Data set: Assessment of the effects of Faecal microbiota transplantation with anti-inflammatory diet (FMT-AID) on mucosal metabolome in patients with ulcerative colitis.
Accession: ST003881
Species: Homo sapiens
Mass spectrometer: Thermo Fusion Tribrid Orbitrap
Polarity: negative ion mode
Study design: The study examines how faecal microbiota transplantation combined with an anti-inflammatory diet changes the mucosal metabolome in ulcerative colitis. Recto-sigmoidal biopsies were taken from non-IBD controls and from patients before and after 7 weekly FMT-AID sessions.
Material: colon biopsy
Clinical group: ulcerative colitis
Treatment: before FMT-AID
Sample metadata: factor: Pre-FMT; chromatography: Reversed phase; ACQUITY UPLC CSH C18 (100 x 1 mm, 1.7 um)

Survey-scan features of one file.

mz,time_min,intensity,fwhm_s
259.1554,9.30,2.2e4,33
190.9672,9.30,2.1e4,12
203.1289,9.30,1.7e4,17
285.1711,9.30,1.5e4,43
594.3791,9.30,1.5e4,23
210.0773,9.30,1.3e4,12
294.1846,9.32,1.9e5,7
821.4001,9.32,6.0e4,5
116.9303,9.32,3.3e4,42
271.1919,9.32,1.5e4,16
658.1742,9.35,2.3e5,9
650.1406,9.35,1.9e5,9
682.1511,9.35,1.8e5,9
632.1743,9.35,1.5e5,9
73.3521,9.35,1.2e5,7
286.2028,9.35,8.4e4,7
73.3528,9.35,5.6e4,7
209.1548,9.35,5.4e4,7
644.1946,9.35,5.0e4,7
73.4635,9.35,5.0e4,7
668.1720,9.35,4.2e4,7
254.1481,9.35,4.0e4,16
750.1390,9.35,4.0e4,7
746.1157,9.35,3.3e4,7
672.1224,9.35,2.6e4,7
615.1716,9.35,2.6e4,9
208.9215,9.35,2.6e4,87
271.1554,9.35,2.4e4,24
309.1022,9.35,1.5e4,76
329.2339,9.38,2.1e5,16
177.0921,9.38,7.0e4,7
239.0928,9.38,3.8e4,7
229.9161,9.38,2.1e4,139
132.0301,9.38,1.9e4,44
322.8800,9.38,1.8e4,30
207.0664,9.38,1.7e4,9
397.2214,9.38,1.5e4,7
258.9162,9.41,1.1e5,49
357.0624,9.41,5.0e4,21
327.2185,9.41,4.4e4,21
209.0821,9.41,4.3e4,9
419.2064,9.41,4.1e4,7
301.2026,9.41,3.6e4,12
188.9331,9.41,3.3e4,56
238.0723,9.41,2.9e4,10
336.8594,9.41,2.5e4,42
301.1660,9.41,2.4e4,10
228.0644,9.41,2.2e4,43
240.9111,9.41,2.2e4,50
104.9281,9.41,1.7e4,63
337.1663,9.41,1.6e4,19
235.0979,9.41,1.3e4,10
353.2340,9.44,8.7e4,14
322.1155,9.44,7.5e4,7
293.1801,9.44,3.4e4,24
411.2395,9.44,1.6e4,14
478.2955,9.44,1.5e4,14
180.0666,9.44,1.4e4,19
223.1341,9.47,7.0e4,10
267.1143,9.47,6.0e4,7
267.1606,9.47,4.6e4,30
239.0599,9.47,4.0e4,16
492.1819,9.50,2.3e5,7
672.4071,9.50,1.6e5,9
227.0483,9.50,1.5e5,7
256.1922,9.50,1.4e5,7
686.4229,9.50,1.3e5,9
464.2775,9.50,9.6e4,7
269.1399,9.50,8.9e4,19
504.2033,9.50,7.6e4,9
233.1185,9.50,4.5e4,9
229.0453,9.50,4.4e4,7
373.1417,9.50,4.1e4,7
504.3092,9.50,4.0e4,9
488.2385,9.50,3.7e4,10
640.4013,9.50,3.7e4,9
530.1624,9.50,2.9e4,9
462.2630,9.50,2.5e4,7
459.2628,9.50,2.3e4,10
100.9350,9.50,2.2e4,24
307.1552,9.50,2.2e4,7
164.9570,9.50,1.4e4,12
112.9878,9.50,1.4e4,26
311.1864,9.53,2.3e5,10
459.2034,9.53,2.1e5,5
187.1340,9.53,1.8e5,7
191.1078,9.53,1.4e5,9
215.1654,9.53,9.0e4,9
315.1818,9.53,8.3e4,9
530.3263,9.53,2.8e4,28
130.9469,9.53,2.4e4,12
273.1711,9.53,2.2e4,33
384.9356,9.53,1.6e4,14
305.1608,9.53,1.5e4,10
207.1392,9.55,2.2e5,7
163.0764,9.55,2.7e4,16
132.9484,9.55,2.0e4,19
380.1604,9.55,1.5e4,17
297.1625,9.55,1.4e4,9
377.1589,9.58,1.7e5,7
356.1722,9.58,1.3e5,7
393.1019,9.58,1.2e5,7
331.1501,9.58,1.1e5,7
355.1769,9.58,5.5e4,7
345.1482,9.58,4.5e4,7
211.1341,9.58,3.9e4,12
321.1712,9.58,2.3e4,11
514.2855,9.58,1.7e4,23
343.0731,9.62,1.8e5,60
378.1543,9.62,1.6e5,7
195.1391,9.62,1.1e5,7
293.1862,9.62,8.9e4,7
327.1359,9.62,7.8e4,7
816.5417,9.62,6.8e4,7
209.1549,9.62,4.9e4,9
464.3155,9.62,4.2e4,59
287.1871,9.62,2.9e4,16
299.1868,9.62,2.4e4,23
243.0335,9.62,1.7e4,87
366.1448,9.62,1.6e4,44
597.3061,9.62,1.4e4,19
333.1358,9.62,1.3e4,17
506.3263,9.64,2.1e5,16
333.2077,9.64,1.4e5,9
325.2025,9.64,1.1e5,7
585.3538,9.64,6.8e4,14
568.3899,9.64,5.0e4,14
491.1936,9.64,5.0e4,9
568.3846,9.64,3.2e4,12
626.3225,9.64,3.2e4,11
339.1820,9.64,2.8e4,14
329.1974,9.64,2.8e4,32
826.5631,9.64,2.4e4,23
411.0614,9.64,1.4e4,14
169.1234,9.67,8.7e4,7
654.3099,9.67,6.3e4,14
255.1606,9.67,5.8e4,14
179.1078,9.67,5.8e4,7
518.2878,9.67,5.2e4,12
704.3389,9.67,5.0e4,14
640.2940,9.67,4.2e4,14
279.1608,9.67,3.1e4,16
452.3159,9.67,2.3e4,16
618.3793,9.67,2.2e4,16
251.1657,9.67,1.8e4,9
297.1457,9.67,1.6e4,12
142.0905,9.67,1.4e4,7
346.1780,9.70,2.1e5,5
399.2034,9.70,1.3e5,7
345.2289,9.70,1.3e5,5
224.0931,9.70,1.0e5,11
441.1214,9.70,1.0e5,12
255.1218,9.70,9.9e4,11
702.4874,9.70,7.5e4,9
463.2090,9.70,6.6e4,12
508.3420,9.70,6.2e4,16
456.1621,9.70,4.2e4,11
327.2449,9.70,4.1e4,14
475.1649,9.70,2.8e4,9
326.2347,9.70,2.8e4,7
486.1061,9.70,1.8e4,11
239.1657,9.70,1.5e4,7
113.0244,9.70,1.5e4,12
183.1027,9.70,1.3e4,12
100.9260,9.70,1.3e4,47
99.0088,9.70,1.2e4,9
363.2106,9.73,1.2e5,16
229.1813,9.73,7.1e4,11
397.1875,9.73,5.4e4,9
655.4750,9.73,4.9e4,7
295.1559,9.73,4.2e4,11
259.1919,9.73,3.9e4,9
191.1807,9.73,3.9e4,14
247.1707,9.73,3.7e4,12
343.2285,9.73,3.6e4,16
365.2072,9.73,2.9e4,14
81.8081,9.73,2.0e4,9
307.1923,9.73,1.6e4,7
427.1595,9.76,2.4e5,13
235.1343,9.76,4.5e4,7
327.2246,9.76,3.8e4,7
249.1501,9.79,1.8e5,7
277.1813,9.79,7.7e4,7
480.2789,9.79,3.3e4,14
323.1873,9.79,2.4e4,25
447.1358,9.79,1.4e4,19
421.1566,9.82,2.2e5,7
215.1655,9.82,1.9e5,7
448.1753,9.82,1.6e5,7
213.1498,9.82,6.4e4,11
423.1538,9.82,6.3e4,7
480.3544,9.82,2.6e4,11
578.2414,9.82,2.2e4,7
153.8686,9.82,1.9e4,13
267.1242,9.85,2.4e5,5
538.2697,9.85,1.3e5,16
348.2187,9.85,1.2e5,5
136.8917,9.85,1.1e5,16
193.9918,9.85,8.7e4,94
616.2862,9.85,8.4e4,18
120.0774,9.85,6.1e4,14
565.2884,9.85,5.0e4,18
564.2720,9.85,4.7e4,11
778.4723,9.85,4.2e4,13
120.0788,9.85,3.7e4,14
432.1618,9.85,3.7e4,18
792.4885,9.85,3.6e4,14
543.3075,9.85,3.3e4,14
483.4495,9.85,2.9e4,11
477.2028,9.85,2.8e4,11
364.2135,9.85,2.5e4,13
313.2020,9.85,2.4e4,20
120.3281,9.85,2.0e4,7
634.2446,9.85,2.0e4,11
446.1338,9.85,1.9e4,13
269.0785,9.85,1.9e4,20
679.4911,9.85,1.7e4,9
304.2309,9.88,1.9e5,11
387.2873,9.88,1.9e5,7
257.1763,9.88,1.4e5,14
311.1858,9.88,1.2e5,7
303.2197,9.88,9.3e4,9
631.4751,9.88,8.1e4,11
94.1589,9.88,6.8e4,11
480.2845,9.88,5.8e4,20
283.2642,9.88,5.6e4,18
806.5338,9.88,5.3e4,13
351.1818,9.88,4.5e4,11
391.2627,9.88,2.7e4,7
203.0021,9.88,2.2e4,70
94.2459,9.88,1.8e4,7
303.2470,9.91,1.3e5,12
349.2391,9.91,1.1e5,14
259.2435,9.91,1.0e5,12
535.1996,9.91,1.0e5,9
313.0790,9.91,9.9e4,7
303.2498,9.91,8.1e4,12
173.4676,9.91,7.4e4,18
394.1829,9.91,6.9e4,7
75.8088,9.91,6.1e4,14
707.3982,9.91,6.1e4,11
387.1953,9.91,5.9e4,14
303.2527,9.91,4.6e4,11
717.4394,9.91,4.5e4,14
116.9302,9.91,4.3e4,16
303.2599,9.91,3.9e4,12
483.2973,9.91,3.2e4,14
269.1762,9.91,3.1e4,21
100.9350,9.91,3.0e4,12
297.1619,9.91,2.9e4,20
281.1766,9.91,2.9e4,21
75.9335,9.91,2.8e4,7
130.9464,9.91,2.5e4,9
422.1333,9.94,1.3e5,12
690.3975,9.94,1.3e5,12
304.2276,9.94,1.2e5,12
629.4567,9.94,1.1e5,11
255.2332,9.94,8.1e4,7
75.8081,9.94,7.8e4,16
437.2919,9.94,7.4e4,14
349.2029,9.94,6.9e4,14
241.1449,9.94,6.8e4,14
401.1645,9.94,6.5e4,14
173.4690,9.94,5.7e4,12
448.1568,9.94,5.7e4,16
490.1679,9.94,4.9e4,14
706.3924,9.94,4.6e4,11
424.1301,9.94,4.4e4,12
678.4871,9.94,4.3e4,16
399.2216,9.94,4.2e4,12
697.4440,9.94,3.4e4,11
475.1984,9.94,3.1e4,9
453.1606,9.94,3.1e4,18
317.2122,9.94,3.0e4,9
301.2397,9.94,2.7e4,16
76.0586,9.94,2.6e4,9
709.4004,9.94,2.4e4,7
257.1398,9.94,2.3e4,28
273.2079,9.94,1.8e4,18
334.0915,9.97,1.9e5,7
243.1969,9.97,1.8e5,9
335.2234,9.97,8.9e4,30
388.2113,9.97,7.4e4,11
287.2234,9.97,5.9e4,34
433.1917,9.97,5.6e4,18
343.2132,9.97,5.3e4,12
463.2346,9.97,4.6e4,7
361.1924,9.97,3.5e4,11
417.2141,9.97,3.1e4,16
311.1582,9.97,3.1e4,44
494.3259,9.97,2.7e4,11
315.2181,9.97,2.5e4,28
303.2120,9.97,2.4e4,11
418.1823,9.97,2.3e4,9
180.0302,9.97,1.7e4,24
449.1644,10.00,2.4e5,14
311.2229,10.00,2.3e5,12
345.1689,10.00,2.0e5,7
429.1064,10.00,1.3e5,14
201.1497,10.00,1.3e5,11
267.0738,10.00,6.9e4,23
279.0395,10.00,4.7e4,21
327.2185,10.00,4.4e4,18
682.3922,10.00,3.9e4,7
517.1523,10.00,3.9e4,16
238.0724,10.00,3.7e4,7
530.2517,10.00,3.3e4,7
840.7477,10.00,3.2e4,9
282.0984,10.00,3.0e4,14
179.0714,10.00,2.1e4,25
544.3784,10.00,2.1e4,9
350.1099,10.00,1.8e4,35
214.0487,10.00,1.8e4,18
145.0506,10.00,1.8e4,23
215.1655,10.03,2.0e5,7
128.0353,10.03,1.9e5,21
243.0625,10.03,1.6e5,19
309.2076,10.03,9.3e4,28
398.1330,10.03,8.6e4,9
289.0684,10.03,7.6e4,19
278.0826,10.03,7.6e4,7
666.3976,10.03,7.5e4,9
151.0261,10.03,6.3e4,27
314.2422,10.03,5.5e4,16
115.9231,10.03,4.4e4,9
470.3497,10.03,3.9e4,10
304.2484,10.03,2.8e4,12
199.0977,10.03,2.3e4,27
183.0299,10.03,2.0e4,163
277.1234,10.03,1.9e4,23
197.1183,10.03,1.8e4,12
130.0509,10.03,1.7e4,24
275.1658,10.06,2.3e5,7
347.2210,10.06,1.8e5,10
491.2775,10.06,1.7e5,5
264.0882,10.06,1.3e5,7
129.9758,10.06,9.5e4,24
325.2388,10.06,8.4e4,10
415.2086,10.06,8.2e4,9
239.1655,10.06,7.8e4,9
424.1569,10.06,6.4e4,12
361.2428,10.06,5.7e4,9
642.3973,10.06,5.4e4,7
661.4003,10.06,4.0e4,7
659.3986,10.06,3.8e4,7
383.1771,10.06,3.8e4,9
409.1919,10.06,3.7e4,10
658.3923,10.06,3.5e4,7
466.1674,10.06,3.1e4,9
377.1648,10.06,3.1e4,10
297.1458,10.06,2.8e4,17
212.9977,10.06,2.4e4,9
552.4645,10.06,2.4e4,12
585.3301,10.06,2.1e4,26
423.1275,10.06,2.0e4,42
578.3845,10.06,2.0e4,7
333.1358,10.06,1.9e4,49
387.1153,10.06,1.7e4,18
146.9386,10.09,2.4e5,10
124.0074,10.09,2.4e5,12
425.1643,10.09,2.2e5,9
180.8997,10.09,2.0e5,16
160.8421,10.09,1.9e5,10
170.8708,10.09,1.8e5,17
162.8391,10.09,1.8e5,16
415.1355,10.09,1.6e5,9
126.8810,10.09,1.6e5,18
271.1920,10.09,1.2e5,9
135.0312,10.09,1.2e5,19
427.1646,10.09,1.2e5,10
128.8781,10.09,1.1e5,16
136.9098,10.09,1.1e5,21
172.8679,10.09,1.1e5,18
255.1969,10.09,9.8e4,12
405.1066,10.09,8.2e4,10
221.9470,10.09,7.9e4,25
179.0562,10.09,7.3e4,12
452.3159,10.09,6.9e4,9
283.1920,10.09,6.3e4,12
258.9164,10.09,6.1e4,19
182.8967,10.09,5.1e4,10
493.1521,10.09,4.6e4,10
407.1036,10.09,4.4e4,7
307.1920,10.09,4.3e4,12
326.9039,10.09,4.2e4,16
341.2338,10.09,4.0e4,21
130.0873,10.09,3.9e4,227
393.2142,10.09,3.2e4,10
138.9068,10.09,3.0e4,16
211.9182,10.09,3.0e4,10
209.0668,10.09,2.7e4,143
157.0118,10.09,2.5e4,42
311.1787,10.09,2.4e4,47
145.9308,10.09,2.2e4,16
816.7472,10.09,2.1e4,9
226.9661,10.09,2.1e4,36
116.0716,10.09,1.5e4,42
179.0350,10.09,1.4e4,26
247.1707,10.12,1.0e5,9
645.3408,10.12,8.1e4,7
